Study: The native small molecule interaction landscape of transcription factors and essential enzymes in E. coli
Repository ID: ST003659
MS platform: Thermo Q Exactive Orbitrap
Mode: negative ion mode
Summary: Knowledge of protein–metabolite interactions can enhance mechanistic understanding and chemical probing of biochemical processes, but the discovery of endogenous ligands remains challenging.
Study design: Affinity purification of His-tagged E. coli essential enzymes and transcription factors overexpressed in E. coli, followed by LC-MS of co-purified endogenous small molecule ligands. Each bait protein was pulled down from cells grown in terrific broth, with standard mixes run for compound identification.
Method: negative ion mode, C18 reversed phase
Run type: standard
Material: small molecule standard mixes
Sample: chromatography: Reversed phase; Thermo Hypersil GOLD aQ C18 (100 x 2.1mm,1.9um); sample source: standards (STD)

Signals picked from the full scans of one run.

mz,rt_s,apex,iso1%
453.177,393,4.3e5,18
527.181,393,3.4e5,25
601.442,393,3.3e5,34
369.212,393,3.0e5,28
270.111,393,2.9e5,-
340.211,393,2.6e5,26
365.236,393,2.0e5,-
437.200,393,1.8e5,43
517.153,393,1.7e5,-
595.169,393,1.6e5,-
669.429,393,1.5e5,45
423.234,393,1.5e5,-
585.527,393,1.5e5,45
355.158,393,1.4e5,-
591.412,393,1.2e5,-
407.292,393,1.2e5,-
675.540,393,1.1e5,-
309.241,393,1.1e5,-
499.363,393,1.0e5,-
595.423,393,1.0e5,-
361.257,393,9.0e4,-
443.148,393,8.8e4,-
409.164,393,8.4e4,-
661.525,393,8.4e4,-
355.321,393,8.3e4,-
431.200,393,8.3e4,-
659.399,393,8.0e4,-
459.194,394,6.9e5,18
381.178,394,2.5e5,21
449.165,394,2.4e5,21
375.161,394,1.5e5,-
589.152,394,1.1e5,-
627.555,394,9.9e4,-
384.160,394,9.5e4,-
421.368,394,8.2e4,-
479.409,395,1.2e5,40
374.131,395,1.0e5,-
423.383,396,1.4e6,29
297.279,396,6.0e5,22
407.265,396,1.5e5,-
585.140,396,9.6e4,-
363.212,396,8.3e4,-
367.321,397,8.7e4,-
425.363,398,1.1e5,36
281.248,399,9.0e6,19
349.235,399,5.3e5,23
497.420,399,1.7e5,32
403.306,399,1.6e5,-
385.296,399,9.7e4,-
391.288,399,8.7e4,-
493.425,400,1.8e5,39
417.224,400,9.7e4,-
457.257,401,1.0e5,-
459.326,402,3.4e5,39
415.322,402,9.8e4,-
416.324,403,1.0e5,-
418.324,403,8.2e4,-
437.399,406,3.1e5,-
467.286,407,4.1e5,29
269.248,408,2.3e6,17
421.280,408,2.3e5,27
337.236,408,1.7e5,21
439.415,408,9.3e4,-
304.914,409,2.0e5,-
438.403,409,1.0e5,-
495.442,409,9.3e4,-
507.441,409,7.9e4,-
439.378,410,1.1e5,-
551.467,411,1.7e5,39
417.320,413,2.9e5,-
441.262,414,9.5e4,-
375.293,415,9.6e5,-
325.311,417,5.6e5,23
295.263,417,1.6e5,24
467.446,417,1.1e5,-
376.296,418,2.3e5,-
481.301,419,3.4e5,-
329.287,419,2.8e5,-
369.300,419,2.4e5,-
523.472,419,9.2e4,-
427.233,420,3.3e5,-
399.329,420,2.0e5,31
539.467,420,1.7e5,42
451.415,420,1.1e5,-
283.142,420,1.0e5,-
435.296,420,1.0e5,33
565.483,420,8.2e4,-
465.430,421,1.4e6,37
451.290,421,7.9e5,31
397.244,421,1.3e5,-
331.283,421,1.1e5,-
521.456,421,9.7e4,45
419.238,422,1.2e6,22
477.197,422,2.7e5,23
409.209,422,2.7e5,26
368.241,422,2.1e5,-
703.572,422,2.1e5,60
413.220,422,1.6e5,-
613.171,422,1.1e5,-
595.205,422,7.9e4,-
